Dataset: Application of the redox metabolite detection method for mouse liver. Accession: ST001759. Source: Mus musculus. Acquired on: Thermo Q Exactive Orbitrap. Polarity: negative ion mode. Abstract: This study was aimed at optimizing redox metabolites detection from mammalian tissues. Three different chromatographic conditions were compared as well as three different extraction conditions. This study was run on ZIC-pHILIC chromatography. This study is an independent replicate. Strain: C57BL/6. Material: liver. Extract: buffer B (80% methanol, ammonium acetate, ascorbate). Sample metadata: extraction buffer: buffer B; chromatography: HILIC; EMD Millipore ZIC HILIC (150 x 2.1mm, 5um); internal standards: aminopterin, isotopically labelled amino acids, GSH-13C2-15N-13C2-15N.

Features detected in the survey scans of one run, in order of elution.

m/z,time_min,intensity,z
291.055,14.08,2.8e4,-
227.129,14.08,2.5e4,-
163.113,14.08,2.2e4,-
397.020,14.08,2.2e4,-
313.186,14.11,9.9e4,-
285.038,14.11,3.8e4,-
319.064,14.11,3.3e4,-
116.080,14.11,3.0e4,-
357.027,14.11,2.9e4,-
154.087,14.11,2.8e4,-
133.066,14.11,2.4e4,-
185.091,14.13,5.9e4,-
219.066,14.13,4.0e4,-
391.003,14.13,3.6e4,-
242.052,14.13,2.5e4,-
93.019,14.16,2.7e4,-
294.180,14.16,2.6e4,-
172.917,14.16,2.4e4,-
101.024,14.18,1.3e5,-
230.076,14.18,3.4e4,-
284.268,14.18,2.9e4,-
157.051,14.18,2.3e4,-
117.019,14.21,1.4e5,-
211.134,14.21,2.3e4,-
110.025,14.23,1.3e5,-
325.162,14.23,2.9e4,-
152.927,14.23,2.7e4,-
140.035,14.23,2.5e4,-
126.020,14.23,2.3e4,-
244.167,14.25,3.9e4,-
75.009,14.26,5.6e4,-
145.123,14.26,3.5e4,-
153.113,14.26,2.2e4,-
159.103,14.28,2.5e4,-
116.035,14.28,2.4e4,-
194.906,14.31,4.6e4,-
125.097,14.31,2.3e4,-
294.135,14.33,3.2e4,-
235.954,14.36,3.1e4,-
258.891,14.36,2.8e4,-
